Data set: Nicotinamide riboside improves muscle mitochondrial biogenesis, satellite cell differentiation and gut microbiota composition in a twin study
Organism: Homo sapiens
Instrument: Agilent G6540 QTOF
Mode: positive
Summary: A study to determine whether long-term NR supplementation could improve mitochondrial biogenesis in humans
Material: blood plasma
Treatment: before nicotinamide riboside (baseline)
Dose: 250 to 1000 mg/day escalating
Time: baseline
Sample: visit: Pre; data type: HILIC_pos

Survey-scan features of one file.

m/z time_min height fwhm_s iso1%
1172.435 3.31 4.9e2 6 -
797.611 3.31 4.8e2 6 -
1089.971 3.31 4.5e2 5 90
1594.739 3.31 4.0e2 4 -
920.549 3.31 3.9e2 5 -
1173.942 3.31 3.9e2 6 -
1134.450 3.32 1.2e3 6 -
1047.496 3.32 1.2e3 6 -
1173.435 3.32 8.2e2 6 -
1256.401 3.32 5.2e2 6 -
170.058 3.32 4.5e2 5 -
1472.296 3.32 4.1e2 5 -
1257.901 3.32 4.1e2 4 178
490.319 3.32 3.9e2 6 -
1300.376 3.33 2.0e3 6 38
503.333 3.33 1.8e3 9 -
1382.334 3.33 1.5e3 7 55
445.291 3.33 1.1e3 10 -
1257.392 3.33 7.7e2 6 95
577.368 3.33 7.5e2 9 48
416.282 3.33 6.1e2 9 -
126.921 3.33 5.9e2 4 -
922.555 3.33 4.9e2 5 -
1509.280 3.33 4.7e2 5 -
621.392 3.33 4.4e2 6 -
1219.408 3.33 3.9e2 7 89
1136.448 3.33 3.9e2 5 -
518.352 3.33 3.7e2 6 -
1468.296 3.34 1.5e3 6 56
1552.260 3.34 1.4e3 6 49
547.358 3.34 1.3e3 8 28
376.806 3.34 8.7e2 7 -
294.843 3.34 7.2e2 4 36
1510.272 3.34 7.1e2 4 88
1341.354 3.34 6.3e2 6 97
1594.238 3.34 6.0e2 6 96
1387.340 3.34 4.9e2 6 -
1555.261 3.34 4.8e2 5 99
649.425 3.34 4.2e2 5 -
473.322 3.35 1.1e3 9 -
714.648 3.35 7.7e2 7 -
630.687 3.35 6.4e2 7 -
543.731 3.35 5.9e2 7 -
1551.253 3.35 4.3e2 3 -
459.307 3.36 2.0e3 9 31
401.265 3.36 1.3e3 8 -
429.296 3.36 1.3e3 9 26
591.385 3.36 1.2e3 7 28
1218.413 3.36 1.2e3 6 -
1090.473 3.36 1.1e3 6 -
882.568 3.36 1.0e3 5 -
546.724 3.36 9.1e2 7 -
1174.434 3.36 8.6e2 6 -
533.342 3.36 8.4e2 6 -
210.881 3.36 4.3e2 6 -
1303.375 3.36 4.2e2 5 92
371.255 3.37 1.9e3 9 32
489.318 3.37 1.0e3 8 -
561.375 3.37 7.4e2 10 -
357.240 3.37 6.7e2 9 -
548.365 3.37 5.4e2 6 -
504.336 3.37 5.4e2 9 -
446.295 3.37 4.8e2 7 -
199.127 3.39 5.4e2 6 -
859.572 3.41 1.9e3 2 -
880.503 3.41 1.8e3 2 -
836.644 3.41 1.5e3 2 -
861.572 3.41 1.3e3 2 -
882.501 3.41 1.2e3 3 -
288.290 3.41 1.2e3 5 -
878.505 3.41 1.1e3 4 -
901.430 3.41 1.0e3 4 -
905.425 3.41 9.4e2 3 -
899.436 3.41 8.9e2 3 -
966.217 3.41 8.3e2 4 -
903.430 3.41 7.8e2 4 -
884.497 3.41 7.7e2 3 -
941.290 3.41 7.6e2 4 -
865.565 3.41 7.3e2 2 -
964.218 3.41 6.7e2 4 -
876.508 3.41 5.7e2 3 -
970.215 3.41 5.7e2 3 -
858.215 3.41 4.6e2 2 -
907.420 3.41 4.1e2 7 -
1006.078 3.42 2.1e3 3 -
1010.071 3.42 1.6e3 4 -
838.643 3.42 1.6e3 2 -
857.575 3.42 1.4e3 2 -
819.711 3.42 1.4e3 2 -
486.553 3.42 1.3e3 13 -
815.716 3.42 1.2e3 2 -
284.295 3.42 1.2e3 5 -
1012.068 3.42 1.2e3 3 -
840.644 3.42 1.1e3 4 -
943.289 3.42 1.0e3 3 -
983.150 3.42 1.0e3 3 -
634.418 3.42 9.7e2 6 -
922.361 3.42 8.7e2 4 -
483.412 3.42 8.5e2 6 -
985.149 3.42 8.4e2 3 -
151.095 3.42 7.8e2 4 -
945.287 3.42 7.7e2 4 -
924.359 3.42 7.6e2 4 -
1002.082 3.42 7.5e2 2 -
842.638 3.42 7.5e2 4 -
1233.868 3.42 7.1e2 2 -
638.412 3.42 6.8e2 5 -
800.779 3.42 6.0e2 3 -
989.147 3.42 6.0e2 3 -
1014.070 3.42 5.7e2 4 -
1229.870 3.42 5.6e2 2 -
308.295 3.42 5.4e2 6 -
157.134 3.42 5.2e2 4 -
469.393 3.42 4.9e2 6 -
541.450 3.42 4.7e2 4 -
414.301 3.42 4.3e2 4 -
195.148 3.42 4.1e2 6 -
1209.939 3.42 3.8e2 2 -
412.621 3.43 1.5e3 12 -
166.086 3.43 1.4e3 3 -
710.348 3.43 1.2e3 4 -
116.891 3.43 1.2e3 6 -
558.486 3.43 1.2e3 4 -
228.195 3.43 1.2e3 4 -
987.146 3.43 1.2e3 3 -
708.349 3.43 9.6e2 4 -
636.416 3.43 9.3e2 6 -
414.617 3.43 9.0e2 8 -
482.557 3.43 8.7e2 5 -
782.283 3.43 8.2e2 3 -
55.990 3.43 7.7e2 4 -
632.421 3.43 6.8e2 5 -
490.546 3.43 6.7e2 5 -
91.966 3.43 6.4e2 2 -
926.355 3.43 6.4e2 6 -
786.276 3.43 5.7e2 4 -
991.136 3.43 5.7e2 2 -
959.963 3.43 4.9e2 2 -
432.308 3.43 4.4e2 5 -
363.309 3.43 4.4e2 16 -
556.483 3.43 4.1e2 4 -
334.693 3.44 2.0e3 12 -
264.756 3.44 1.5e3 17 -
560.485 3.44 1.2e3 6 -
562.482 3.44 1.1e3 5 -
276.196 3.44 1.0e3 16 -
488.551 3.44 1.0e3 5 -
340.685 3.44 9.0e2 4 -
190.823 3.44 7.8e2 15 -
384.346 3.44 5.9e2 7 -
564.480 3.44 5.5e2 6 -
500.284 3.45 7.8e2 3 -
484.555 3.46 1.4e3 12 -
712.344 3.46 7.5e2 5 -
410.623 3.48 1.7e3 12 -
71.037 3.52 9.3e2 6 -
784.278 3.53 4.0e2 7 -
223.063 3.53 3.7e2 7 -
228.195 3.54 1.2e3 4 -
225.035 3.54 1.1e3 13 -
702.538 3.54 5.5e2 13 -
217.004 3.54 4.9e2 2 -
191.074 3.54 4.4e2 5 -
158.118 3.54 4.4e2 14 -
336.323 3.55 1.8e3 13 -
189.058 3.55 1.0e3 12 -
1006.075 3.55 8.6e2 5 -
322.714 3.55 6.9e2 13 -
618.442 3.55 5.7e2 13 -
497.342 3.55 5.4e2 9 -
266.105 3.55 5.3e2 4 -
239.149 3.55 5.1e2 4 -
987.145 3.55 4.9e2 6 -
145.096 3.55 4.9e2 9 -
996.092 3.55 3.8e2 9 -
283.008 3.56 1.7e3 5 -
285.006 3.56 1.3e3 4 -
377.326 3.56 1.2e3 42 -
312.157 3.56 1.1e3 10 -
366.373 3.56 1.0e3 5 27
1008.070 3.56 9.2e2 7 -
504.207 3.56 7.8e2 5 -
260.072 3.56 7.1e2 13 -
594.158 3.56 6.6e2 5 -
994.091 3.56 6.5e2 6 -
472.575 3.56 6.3e2 8 -
710.346 3.56 6.2e2 5 -
1004.080 3.56 6.0e2 8 -
199.126 3.56 6.0e2 2 -
266.752 3.56 5.8e2 4 -
435.180 3.56 5.7e2 11 -
396.645 3.56 5.5e2 16 -
219.068 3.56 5.3e2 9 -
1012.069 3.56 5.1e2 9 -
985.150 3.56 4.9e2 8 -
564.478 3.56 4.6e2 13 -
166.087 3.56 4.6e2 7 -
454.374 3.56 4.5e2 4 -
310.134 3.56 4.4e2 8 -
370.880 3.56 4.4e2 4 -
297.244 3.56 4.3e2 10 -
694.370 3.56 4.3e2 6 -
334.307 3.56 4.1e2 19 -
174.096 3.56 4.0e2 6 -
658.510 3.57 9.3e2 33 34
992.099 3.57 6.8e2 9 -
544.510 3.57 6.6e2 4 -
408.623 3.57 6.4e2 7 -
322.961 3.57 6.4e2 4 -
990.102 3.57 6.1e2 6 -
139.050 3.57 5.6e2 3 -
615.090 3.57 5.3e2 5 -
289.293 3.57 5.3e2 8 -
786.203 3.57 4.2e2 7 -
398.646 3.57 4.1e2 7 -
376.297 3.58 1.6e3 10 -
318.719 3.58 7.6e2 15 -
497.424 3.58 7.0e2 5 -
292.902 3.58 5.5e2 6 -
203.067 3.58 5.2e2 8 -
275.095 3.58 4.5e2 4 -
696.370 3.58 4.2e2 8 -
174.126 3.58 3.9e2 13 -
768.306 3.58 3.9e2 7 -
496.341 3.59 1.3e3 10 -
226.179 3.59 8.4e2 5 -
547.400 3.59 6.8e2 10 -
227.153 3.59 5.8e2 4 -
320.966 3.59 5.7e2 4 -
692.375 3.59 5.5e2 8 -
184.047 3.59 5.4e2 7 -
483.129 3.59 4.3e2 5 -
546.509 3.59 4.2e2 9 -
863.569 3.59 4.1e2 10 -
337.143 3.60 1.9e3 9 30
122.081 3.60 1.1e3 10 -
262.166 3.60 1.1e3 4 -
316.320 3.60 7.3e2 7 -
364.141 3.60 6.5e2 10 -
454.605 3.60 5.8e2 4 -
988.103 3.60 5.5e2 6 -
794.789 3.60 5.4e2 5 -
544.513 3.60 5.2e2 5 -
101.060 3.60 4.5e2 4 -
466.587 3.60 4.3e2 3 -
372.271 3.60 3.9e2 9 -
343.297 3.60 3.9e2 5 -
498.405 3.60 3.7e2 6 -
470.578 3.61 8.5e2 13 -
758.570 3.61 7.9e2 11 43
281.001 3.61 7.0e2 2 -
290.107 3.61 7.0e2 2 -
675.678 3.61 6.9e2 5 60
369.384 3.61 6.0e2 6 -
299.138 3.61 5.9e2 7 -
819.711 3.61 5.5e2 12 -
796.786 3.61 5.0e2 7 -
522.354 3.61 4.9e2 7 -
302.124 3.63 2.1e3 5 -
244.786 3.63 9.2e2 10 -
378.324 3.63 6.9e2 10 -
391.341 3.63 6.1e2 27 -
798.781 3.63 6.1e2 11 -
266.223 3.63 6.0e2 7 -
525.138 3.63 5.6e2 6 -
385.347 3.63 4.1e2 4 -
290.906 3.63 3.8e2 4 -
226.160 3.64 1.2e3 35 -
320.717 3.64 1.1e3 13 -
468.581 3.64 8.8e2 11 -
346.132 3.64 6.7e2 13 -
350.112 3.64 6.4e2 10 -
346.072 3.64 5.6e2 12 -
242.224 3.64 5.4e2 6 -
800.783 3.64 4.2e2 10 -
155.118 3.64 3.8e2 8 -
196.023 3.65 1.2e3 9 -
408.180 3.65 1.1e3 10 -
244.190 3.65 9.9e2 16 -
375.099 3.65 8.8e2 6 -
246.784 3.65 8.5e2 18 -
262.253 3.65 6.5e2 8 -
394.648 3.65 5.8e2 10 -
351.330 3.65 5.7e2 10 -
710.201 3.65 4.6e2 10 -
279.032 3.65 4.4e2 7 -
544.510 3.65 4.4e2 5 -
277.198 3.65 4.3e2 4 -
59.060 3.65 4.1e2 7 -
540.447 3.66 1.7e3 43 -
272.231 3.66 8.2e2 3 -
208.133 3.66 4.5e2 4 -
128.071 3.66 3.8e2 4 -
402.098 3.67 5.0e2 29 -
435.323 3.67 4.3e2 10 -
354.343 3.67 4.0e2 7 -
257.222 3.68 4.5e2 7 -
473.135 3.68 3.9e2 9 -
123.054 3.68 3.9e2 10 -
114.065 3.69 9.2e2 18 -
319.283 3.69 5.6e2 9 -
81.988 3.69 5.3e2 12 -
199.062 3.69 5.1e2 3 -
392.651 3.69 4.6e2 13 -
251.153 3.69 4.0e2 15 -
395.357 3.70 1.2e3 26 30
273.049 3.70 1.0e3 6 -
119.089 3.70 5.5e2 10 -
213.196 3.70 5.1e2 18 -
205.127 3.71 8.6e2 10 -
333.298 3.71 6.5e2 6 -
305.047 3.71 6.0e2 7 -
446.137 3.71 5.0e2 8 -
298.046 3.71 4.2e2 5 -
707.492 3.72 8.4e2 27 -
131.162 3.72 4.7e2 19 -
659.510 3.72 4.7e2 9 -
585.477 3.72 4.5e2 40 -
197.127 3.72 4.0e2 6 -
98.919 3.72 3.7e2 10 -
600.469 3.73 1.3e3 38 -
571.461 3.73 9.4e2 37 -
381.340 3.73 6.9e2 10 -
358.094 3.73 6.0e2 3 -
114.091 3.74 6.8e2 12 -
615.491 3.74 4.8e2 7 -
142.097 3.74 4.7e2 17 -
336.693 3.74 4.4e2 8 -
425.369 3.75 8.0e2 15 -
170.854 3.75 6.4e2 19 -
541.451 3.75 6.2e2 18 -
202.918 3.75 5.3e2 5 -
440.385 3.75 4.8e2 7 -
410.348 3.75 4.8e2 10 -
484.404 3.75 4.2e2 7 -
350.326 3.76 2.0e3 67 -
286.129 3.76 1.5e3 5 -
364.307 3.76 6.0e2 4 -
325.201 3.76 3.9e2 4 -
644.494 3.77 5.8e2 23 -
469.393 3.78 7.8e2 16 -
428.384 3.78 7.1e2 19 -
147.048 3.79 1.5e3 7 -
114.055 3.79 7.6e2 12 -
672.524 3.79 6.0e2 38 36
109.076 3.79 5.1e2 21 -
248.783 3.79 4.7e2 7 -
124.087 3.80 2.1e3 60 -
384.348 3.80 1.1e3 31 -
222.113 3.80 5.1e2 13 -
688.525 3.80 4.2e2 8 -
252.207 3.80 4.1e2 9 -
372.273 3.80 4.0e2 8 -
227.177 3.81 1.1e3 7 -
557.445 3.81 7.5e2 15 -
363.310 3.81 7.0e2 12 -
708.496 3.81 5.0e2 18 -
422.347 3.81 4.8e2 24 -
243.134 3.81 3.8e2 5 -
378.328 3.82 7.0e2 20 -
195.185 3.82 6.1e2 11 -
223.217 3.82 5.2e2 32 -
498.401 3.82 4.4e2 17 -
496.421 3.83 2.0e3 64 -
308.294 3.83 1.5e3 30 24
483.408 3.83 1.3e3 51 -
541.448 3.83 7.4e2 6 -
538.539 3.83 5.0e2 21 -
213.140 3.84 5.6e2 5 -
364.341 3.85 1.5e3 49 -
665.460 3.85 4.3e2 27 -
213.196 3.86 6.5e2 14 -
542.425 3.86 4.1e2 7 -
440.381 3.86 3.9e2 6 -
203.063 3.87 7.6e2 18 -
380.337 3.88 2.1e3 49 -
122.096 3.88 9.2e2 4 -
497.422 3.88 7.0e2 30 -
702.536 3.88 5.3e2 31 -
710.207 3.88 4.5e2 21 -
234.221 3.88 4.1e2 5 -
312.326 3.89 9.0e2 26 -
281.089 3.89 5.3e2 14 -
130.050 3.89 4.4e2 6 -
601.476 3.89 4.3e2 7 -
663.454 3.90 1.9e3 49 -
614.484 3.90 1.6e3 37 42
243.206 3.90 7.4e2 18 -
422.302 3.90 4.1e2 11 -
136.112 3.91 1.2e3 35 -
158.154 3.91 8.3e2 10 -
243.134 3.91 6.3e2 3 -
257.223 3.91 5.4e2 11 -
185.164 3.91 4.7e2 16 -
290.286 3.91 4.1e2 22 -
601.468 3.91 4.0e2 20 -
556.442 3.92 1.6e3 50 37
89.059 3.92 5.7e2 6 -
288.290 3.93 1.9e3 42 -
469.393 3.93 6.7e2 29 -
